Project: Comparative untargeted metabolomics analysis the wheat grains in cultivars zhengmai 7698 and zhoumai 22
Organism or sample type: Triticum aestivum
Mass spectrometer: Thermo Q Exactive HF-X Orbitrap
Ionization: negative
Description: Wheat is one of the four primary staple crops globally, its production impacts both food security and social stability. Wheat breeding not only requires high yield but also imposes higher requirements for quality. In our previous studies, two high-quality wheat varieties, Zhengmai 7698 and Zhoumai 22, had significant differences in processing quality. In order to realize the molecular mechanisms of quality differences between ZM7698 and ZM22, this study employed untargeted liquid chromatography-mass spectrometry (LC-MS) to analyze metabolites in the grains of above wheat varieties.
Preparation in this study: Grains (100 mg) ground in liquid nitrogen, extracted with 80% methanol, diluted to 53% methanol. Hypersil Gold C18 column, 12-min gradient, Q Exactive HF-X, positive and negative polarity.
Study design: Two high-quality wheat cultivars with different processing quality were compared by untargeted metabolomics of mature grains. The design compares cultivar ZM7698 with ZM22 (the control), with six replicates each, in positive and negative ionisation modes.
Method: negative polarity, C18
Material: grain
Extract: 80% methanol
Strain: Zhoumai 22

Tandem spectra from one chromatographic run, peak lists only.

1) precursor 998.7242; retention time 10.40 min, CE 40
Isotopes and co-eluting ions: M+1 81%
n	m/z	RA (%)
1	165.9220	20
2	279.2323	100
3	300.9672	56
4	301.0092	69
5	335.8964	21

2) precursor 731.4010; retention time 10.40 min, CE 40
n	m/z	RA (%)
1	54.9007	26
2	112.9857	66
3	123.0388	22
4	248.9648	30
5	255.2343	45
6	300.9776	100
7	355.0824	21
8	385.1924	37
9	595.4276	26
10	694.6124	24

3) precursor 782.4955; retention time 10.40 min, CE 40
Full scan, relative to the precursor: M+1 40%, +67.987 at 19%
n	m/z	RA (%)
1	117.0028	7
2	214.0311	100
3	301.0075	20
4	425.4020	7
5	659.4216	7

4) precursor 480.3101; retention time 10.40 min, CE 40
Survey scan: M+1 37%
n	m/z	RA (%)
1	78.9584	13
2	84.1148	5
3	88.0184	5
4	154.0490	5
5	224.0706	8
6	255.2331	100
7	276.0207	5
8	283.2710	5
9	300.9987	17
10	480.3055	41

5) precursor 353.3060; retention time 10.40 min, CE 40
n	m/z	RA (%)
1	96.9601	10
2	97.9312	8
3	113.9262	6
4	114.9331	16
5	148.9575	6
6	183.0142	12
7	192.1860	3
8	214.9536	31
9	214.9798	10
10	270.8734	3
11	279.2733	4
12	292.9891	3
13	300.9997	11
14	332.9960	3
15	335.3000	4
16	353.3056	100

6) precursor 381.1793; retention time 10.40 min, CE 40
n	m/z	RA (%)
1	96.9596	9
2	102.9569	27
3	110.9780	7
4	213.9996	100
5	214.0250	11
6	233.0049	7
7	255.2364	12
8	300.9957	34
9	313.1907	30
10	340.9963	8
11	363.3337	20

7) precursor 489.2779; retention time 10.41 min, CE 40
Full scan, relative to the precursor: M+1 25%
n	m/z	RA (%)
1	148.9573	4
2	215.8802	2
3	267.0821	3
4	283.0786	3
5	283.1108	100
6	300.0785	2
7	300.9684	8
8	301.0117	11
9	489.2844	12

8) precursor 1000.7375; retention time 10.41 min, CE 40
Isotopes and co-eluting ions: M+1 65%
n	m/z	RA (%)
1	78.9585	19
2	81.0025	4
3	221.0887	4
4	269.0187	5
5	279.1997	5
6	279.2328	100
7	301.0034	9
8	408.8055	5
9	533.1940	4
10	679.8561	5
11	693.1033	4
12	753.9838	4
13	1000.7391	60

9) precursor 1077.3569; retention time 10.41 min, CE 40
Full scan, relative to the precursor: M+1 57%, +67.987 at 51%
n	m/z	RA (%)
1	91.8690	19
2	233.2811	19
3	301.0023	100
4	315.9487	17
5	574.6840	17
6	710.4884	33
7	966.4783	19

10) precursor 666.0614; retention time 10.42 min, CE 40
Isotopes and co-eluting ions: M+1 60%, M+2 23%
n	m/z	RA (%)
1	121.1034	27
2	142.1572	26
3	158.9768	26
4	184.0414	36
5	214.2113	31
6	221.7452	65
7	300.9862	100
8	453.2987	27
9	666.0711	100

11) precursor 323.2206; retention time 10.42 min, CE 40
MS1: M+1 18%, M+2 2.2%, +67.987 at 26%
n	m/z	RA (%)
1	255.2331	100
2	300.9932	4
3	323.2206	55

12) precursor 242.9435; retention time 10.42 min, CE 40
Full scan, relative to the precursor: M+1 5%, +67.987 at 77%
n	m/z	RA (%)
1	118.9653	13
2	146.9604	68
3	160.9778	2
4	174.9555	100
5	194.9892	2
6	202.9948	2
7	213.7798	2
8	213.8016	21
9	223.0030	2

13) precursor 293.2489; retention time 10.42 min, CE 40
n	m/z	RA (%)
1	63.0552	3
2	75.0057	3
3	89.0233	34
4	96.9590	78
5	112.9855	3
6	127.8542	3
7	155.0952	3
8	157.0112	30
9	221.1570	7
10	252.9915	7
11	287.9538	3
12	293.2484	100

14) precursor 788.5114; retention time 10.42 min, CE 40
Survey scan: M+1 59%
n	m/z	RA (%)
1	103.9705	23
2	152.9961	28
3	279.2369	43
4	300.9727	100
5	301.0157	54
6	551.2529	24
7	710.2480	33
8	734.0843	25

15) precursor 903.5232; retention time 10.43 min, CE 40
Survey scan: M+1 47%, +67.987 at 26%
n	m/z	RA (%)
1	89.0056	27
2	94.9550	26
3	105.9848	25
4	159.8790	28
5	186.8598	24
6	281.2522	36
7	300.9893	100
8	528.9744	29
9	599.7125	33
10	835.5469	49

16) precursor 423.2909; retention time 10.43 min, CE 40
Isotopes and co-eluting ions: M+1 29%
n	m/z	RA (%)
1	73.9118	2
2	78.9582	8
3	110.9842	5
4	139.0399	3
5	152.0478	4
6	152.9957	4
7	165.0562	8
8	167.0122	9
9	185.0226	2
10	185.0593	3
11	202.0634	11
12	203.0712	41
13	203.0919	2
14	214.9735	9
15	215.0003	16
16	217.0887	5
17	218.0946	81
18	255.2330	73
19	300.9702	4
20	301.0081	3
21	355.3214	24
22	423.2971	100

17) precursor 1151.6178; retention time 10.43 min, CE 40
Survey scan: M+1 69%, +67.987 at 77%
n	m/z	RA (%)
1	124.9943	17
2	189.9858	18
3	215.9476	100
4	215.9736	53
5	255.2377	45
6	300.9962	48
7	308.8024	15
8	323.2236	32
9	602.0512	20

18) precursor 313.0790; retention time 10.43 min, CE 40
n	m/z	RA (%)
1	50.0093	6
2	59.0130	11
3	74.1027	6
4	74.9902	24
5	80.1118	6
6	91.0209	100
7	93.0010	10
8	146.9629	7
9	206.9904	6
10	252.9914	11
11	255.2334	44
12	264.9905	8
13	292.9888	5
14	293.0044	6
15	297.0509	6
16	300.9974	54

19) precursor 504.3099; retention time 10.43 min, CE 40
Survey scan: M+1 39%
n	m/z	RA (%)
1	78.9585	33
2	190.8795	7
3	279.2335	100
4	300.9825	44
5	340.7032	12
6	504.3098	63

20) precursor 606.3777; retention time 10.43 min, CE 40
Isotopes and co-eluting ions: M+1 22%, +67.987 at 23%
n	m/z	RA (%)
1	61.9056	15
2	71.9872	17
3	78.9580	18
4	87.9065	16
5	131.0506	16
6	152.9969	24
7	255.2323	100
8	300.9869	63
9	304.3479	17
10	390.8622	17
11	465.2937	18
12	554.2654	16
13	606.3814	84

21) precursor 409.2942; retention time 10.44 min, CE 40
n	m/z	RA (%)
1	78.9580	44
2	115.9202	9
3	130.9444	9
4	152.9950	100
5	174.9805	6
6	197.1479	5
7	221.7628	11
8	265.3297	5
9	295.3056	7
10	300.9901	11
11	341.3064	81

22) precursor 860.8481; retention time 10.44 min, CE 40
n	m/z	RA (%)
1	78.9579	100
2	96.9687	14
3	134.8864	11
4	152.9954	23
5	241.0147	38
6	279.2371	44
7	280.2377	29
8	281.2531	42
9	282.2562	39
10	301.0052	52
11	332.8587	14

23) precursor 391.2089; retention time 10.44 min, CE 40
n	m/z	RA (%)
1	78.9580	2
2	112.9846	6
3	152.9951	15
4	214.1863	4
5	255.2331	100
6	323.2206	10

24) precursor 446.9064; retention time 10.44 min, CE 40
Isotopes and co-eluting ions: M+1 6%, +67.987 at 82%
n	m/z	RA (%)
1	67.0798	2
2	111.0705	2
3	112.1254	2
4	118.9664	3
5	146.9604	46
6	174.9554	100
7	186.2331	2
8	225.0103	4
9	242.9436	47
10	275.3036	3
11	300.9757	16
12	301.0174	5
13	310.9353	6

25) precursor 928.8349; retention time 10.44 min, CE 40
n	m/z	RA (%)
1	84.0061	18
2	112.9860	15
3	172.8277	15
4	300.9725	100
5	301.0151	58
6	580.5573	17
7	585.0015	17
8	711.1570	31

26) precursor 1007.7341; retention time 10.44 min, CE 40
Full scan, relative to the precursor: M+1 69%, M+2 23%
n	m/z	RA (%)
1	119.0519	13
2	255.2363	25
3	279.2333	100
4	286.0618	13
5	300.9626	31
6	301.0044	83
7	391.2282	16
8	536.8734	14
9	710.2805	29
10	1007.7359	84

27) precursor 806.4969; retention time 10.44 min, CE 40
n	m/z	RA (%)
1	66.9825	24
2	130.8558	21
3	141.9422	24
4	153.0007	22
5	273.1249	24
6	279.2368	46
7	300.9814	100
8	512.7358	28
9	518.6973	25
10	756.7667	24

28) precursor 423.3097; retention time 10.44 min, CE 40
n	m/z	RA (%)
1	52.0637	2
2	55.0182	2
3	78.9581	9
4	110.9844	4
5	152.9961	8
6	165.0557	11
7	167.0117	5
8	202.0639	10
9	203.0712	45
10	203.0923	3
11	217.0879	9
12	218.0589	2
13	218.0947	100
14	221.7602	4
15	255.2333	59
16	301.0067	4
17	314.9874	2
18	355.3224	54
19	375.2908	3
20	395.4221	2

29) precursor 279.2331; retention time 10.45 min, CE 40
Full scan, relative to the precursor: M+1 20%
n	m/z	RA (%)
1	190.9933	1
2	238.9972	1
3	259.0000	1
4	261.2243	1
5	279.2330	100

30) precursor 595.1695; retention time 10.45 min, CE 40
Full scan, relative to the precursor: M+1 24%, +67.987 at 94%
n	m/z	RA (%)
1	112.9845	100
2	152.9967	4
3	180.9722	14
4	248.9603	17
5	255.2329	49
6	300.9929	9
7	323.2204	45
8	391.2121	14
9	459.2088	16

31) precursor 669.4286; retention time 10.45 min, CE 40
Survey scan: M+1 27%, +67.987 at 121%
n	m/z	RA (%)
1	93.8870	6
2	152.9964	9
3	171.1006	7
4	207.8590	8
5	213.8204	100
6	213.8457	17
7	255.2333	57
8	300.9968	32
9	323.2252	29
10	391.2287	11
11	395.6755	6

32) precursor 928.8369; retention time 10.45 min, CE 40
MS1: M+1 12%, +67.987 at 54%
n	m/z	RA (%)
1	170.9803	17
2	300.9824	100
3	699.7697	20
4	710.2308	36

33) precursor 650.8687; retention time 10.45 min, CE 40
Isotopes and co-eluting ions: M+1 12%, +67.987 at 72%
n	m/z	RA (%)
1	54.9202	24
2	58.9693	24
3	78.0422	20
4	105.9424	28
5	174.9572	30
6	300.9682	91
7	301.0127	100

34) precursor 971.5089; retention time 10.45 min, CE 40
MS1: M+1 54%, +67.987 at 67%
n	m/z	RA (%)
1	78.9581	13
2	100.9287	11
3	214.0631	100
4	214.0891	98
5	300.9708	24
6	301.0108	26
7	402.2660	11
8	856.5262	14
9	922.9293	14

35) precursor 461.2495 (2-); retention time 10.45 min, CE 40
n	m/z	RA (%)
1	67.4166	8
2	78.9584	20
3	112.9851	9
4	152.9949	100
5	160.5171	8
6	214.1324	19
7	214.1704	40
8	214.2059	12
9	221.7313	13
10	221.7525	15
11	221.7755	8
12	255.2334	34
13	256.2394	17
14	257.2397	63
15	279.2330	76
16	300.9918	20
17	324.9675	14
18	325.2309	20
19	377.5670	7
20	393.2313	35
21	643.2684	10
22	868.9771	8

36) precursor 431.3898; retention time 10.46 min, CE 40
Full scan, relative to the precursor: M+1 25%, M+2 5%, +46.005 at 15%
n	m/z	RA (%)
1	81.0342	2
2	114.9888	1
3	122.0376	1
4	130.9843	2
5	149.0612	1
6	152.9965	1
7	158.9654	1
8	158.9776	4
9	165.1715	1
10	226.9688	2
11	300.9761	2
12	301.0414	1
13	304.8900	1
14	310.7549	1
15	389.3788	5
16	431.3902	100

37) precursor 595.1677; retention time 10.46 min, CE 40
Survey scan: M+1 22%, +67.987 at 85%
n	m/z	RA (%)
1	112.9846	100
2	152.9967	7
3	180.9726	13
4	241.0142	2
5	248.9606	13
6	255.2055	3
7	255.2332	64
8	279.2398	3
9	300.9883	14
10	309.2822	3
11	323.2207	39
12	391.2171	16
13	459.2090	21

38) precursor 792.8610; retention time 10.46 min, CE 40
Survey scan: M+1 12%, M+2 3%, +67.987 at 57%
n	m/z	RA (%)
1	112.9849	30
2	267.9770	25
3	300.9720	100
4	301.0156	64
5	305.8429	27
6	698.7780	32
7	711.3172	49

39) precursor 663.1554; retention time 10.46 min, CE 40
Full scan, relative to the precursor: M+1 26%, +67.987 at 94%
n	m/z	RA (%)
1	64.9529	16
2	112.9843	100
3	180.9741	21
4	197.9108	14
5	248.9606	21
6	255.2362	57
7	300.9759	85
8	301.0173	24
9	323.2236	29
10	417.3467	18
11	459.2083	34

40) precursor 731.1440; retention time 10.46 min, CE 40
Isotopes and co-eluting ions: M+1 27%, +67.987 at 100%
n	m/z	RA (%)
1	112.9859	79
2	255.2364	54
3	300.9753	100
4	301.0171	30
5	710.8664	42

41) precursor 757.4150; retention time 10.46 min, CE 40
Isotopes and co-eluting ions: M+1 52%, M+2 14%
n	m/z	RA (%)
1	78.9584	20
2	136.1724	15
3	165.9052	16
4	171.1047	43
5	241.0141	21
6	255.2377	24
7	300.9847	100
8	333.8424	17
9	359.4461	14
10	454.4177	16
11	633.8748	15
12	711.0198	23

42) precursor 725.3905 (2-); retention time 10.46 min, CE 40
n	m/z	RA (%)
1	111.3643	2
2	112.5869	2
3	112.9847	11
4	124.2795	2
5	152.9948	13
6	171.1021	36
7	185.1599	2
8	223.0002	5
9	241.0117	18
10	248.9585	4
11	255.2065	3
12	255.2332	39
13	300.9730	13
14	301.0162	6
15	316.9474	4
16	385.1880	3
17	391.2282	4
18	502.8330	3
19	710.8441	4
20	725.3879	100
21	757.2662	3
22	972.0800	3

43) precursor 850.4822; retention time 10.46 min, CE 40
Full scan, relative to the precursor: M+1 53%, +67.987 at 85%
n	m/z	RA (%)
1	95.0040	15
2	300.9843	100
3	434.8156	16
4	711.1085	31

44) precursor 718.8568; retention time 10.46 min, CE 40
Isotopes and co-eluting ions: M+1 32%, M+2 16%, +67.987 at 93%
n	m/z	RA (%)
1	52.9063	28
2	78.9583	52
3	84.1005	31
4	106.0546	32
5	220.8689	30
6	221.7519	68
7	258.9225	32
8	284.7193	34
9	300.8141	38
10	300.9794	100
11	321.3547	32
12	348.9254	29

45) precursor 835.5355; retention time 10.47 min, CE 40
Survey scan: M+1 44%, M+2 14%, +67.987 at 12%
n	m/z	RA (%)
1	78.9579	88
2	87.0649	5
3	96.9683	24
4	152.9952	28
5	216.0862	33
6	216.1128	19
7	223.0033	13
8	241.0121	43
9	255.2330	94
10	281.2486	100
11	298.1695	6
12	300.9771	11
13	835.5425	6

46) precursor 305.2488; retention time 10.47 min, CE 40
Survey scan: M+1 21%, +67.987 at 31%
n	m/z	RA (%)
1	66.0619	2
2	79.8992	2
3	146.9603	14
4	174.9551	20
5	181.0098	2
6	210.7630	2
7	213.8811	3
8	214.7903	3
9	214.8341	21
10	214.8585	13
11	214.8912	2
12	214.9394	2
13	216.0048	2
14	216.0970	4
15	216.9914	3
16	261.2621	3
17	264.9921	5
18	300.9830	7
19	305.2490	100

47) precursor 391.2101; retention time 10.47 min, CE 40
n	m/z	RA (%)
1	152.9950	17
2	255.2330	100

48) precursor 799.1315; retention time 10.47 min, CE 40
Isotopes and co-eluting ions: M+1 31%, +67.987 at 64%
n	m/z	RA (%)
1	98.9445	13
2	112.9856	16
3	215.0218	44
4	215.0482	100
5	300.9876	46
6	784.1388	12

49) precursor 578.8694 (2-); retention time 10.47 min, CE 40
n	m/z	RA (%)
1	97.9611	4
2	102.9557	100
3	112.9845	39
4	125.0974	7
5	152.9954	18
6	166.3336	4
7	170.9444	16
8	180.9742	7
9	187.0990	6
10	215.4876	25
11	215.5141	13
12	238.9317	44
13	248.9632	5
14	255.2336	33
15	273.4492	4
16	300.9883	12
17	306.9192	54
18	316.9510	5
19	374.9109	11
20	523.7720	3
21	639.2231	4
22	880.8211	4

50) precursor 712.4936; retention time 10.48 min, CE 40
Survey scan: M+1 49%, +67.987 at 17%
n	m/z	RA (%)
1	78.9579	66
2	96.8758	8
3	118.0068	8
4	152.9950	71
5	253.2177	70
6	255.2362	38
7	279.2332	100
8	301.0038	48
9	327.0970	9
10	548.0270	9
11	710.8716	13
12	712.4926	90

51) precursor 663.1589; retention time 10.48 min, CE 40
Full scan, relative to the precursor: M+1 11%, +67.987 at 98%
n	m/z	RA (%)
1	112.9844	100
2	180.9731	27
3	213.7518	46
4	248.9647	14
5	255.2328	74
6	300.9618	30
7	301.0048	63
8	358.1030	17
9	459.2147	43
10	549.2770	18

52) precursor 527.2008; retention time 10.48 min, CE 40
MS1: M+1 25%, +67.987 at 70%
n	m/z	RA (%)
1	78.9584	2
2	112.9846	65
3	152.9950	15
4	180.9744	6
5	216.0679	19
6	248.9636	2
7	255.2058	4
8	255.2331	100
9	300.9933	6
10	323.2211	33
11	391.2263	35
12	459.2128	35

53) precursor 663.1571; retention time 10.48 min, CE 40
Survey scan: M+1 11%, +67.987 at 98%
n	m/z	RA (%)
1	56.9575	14
2	70.0903	13
3	101.9802	14
4	112.9847	100
5	152.9965	16
6	181.1596	13
7	255.2331	80
8	300.9892	62
9	323.2246	13
10	391.2237	21
11	444.5149	14
12	459.2178	53

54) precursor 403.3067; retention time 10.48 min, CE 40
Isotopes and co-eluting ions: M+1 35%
n	m/z	RA (%)
1	100.9336	26
2	115.9128	20
3	115.9196	83
4	130.9433	100
5	198.9332	29
6	300.9695	81
7	301.0128	79

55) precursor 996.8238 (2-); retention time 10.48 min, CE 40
n	m/z	RA (%)
1	180.7326	15
2	204.7994	16
3	300.9901	100
4	434.4459	15
5	460.9517	15
6	711.1067	15

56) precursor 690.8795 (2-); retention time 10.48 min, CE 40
n	m/z	RA (%)
1	100.3850	12
2	140.8622	12
3	152.9946	26
4	235.8239	13
5	255.2329	74
6	300.9998	100
7	304.8868	13
8	323.9794	13
9	368.4076	12
10	636.1829	14
11	710.0261	14
12	710.1503	26
13	724.5254	12
14	937.9183	13
15	1255.4762	15

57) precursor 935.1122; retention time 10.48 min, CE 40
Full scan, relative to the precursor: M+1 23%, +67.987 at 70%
n	m/z	RA (%)
1	159.1146	10
2	218.8362	14
3	300.9949	100
4	309.1776	11
5	328.0513	12
6	479.9469	12
7	681.9031	16
8	709.8348	21

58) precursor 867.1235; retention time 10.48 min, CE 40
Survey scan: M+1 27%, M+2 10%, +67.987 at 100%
n	m/z	RA (%)
1	112.9856	42
2	221.7547	69
3	300.9729	100
4	301.0269	50
5	523.8336	42

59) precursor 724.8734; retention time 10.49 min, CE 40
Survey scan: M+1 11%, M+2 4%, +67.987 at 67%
n	m/z	RA (%)
1	78.9587	50
2	112.9855	100
3	171.1031	87
4	255.2343	40
5	300.9715	62
6	301.0112	81
7	512.0534	36
8	619.4104	44

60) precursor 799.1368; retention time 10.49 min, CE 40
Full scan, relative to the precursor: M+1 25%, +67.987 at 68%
n	m/z	RA (%)
1	112.9856	25
2	120.0715	15
3	300.9954	100
4	352.7664	17
5	671.3099	17
6	731.2071	21
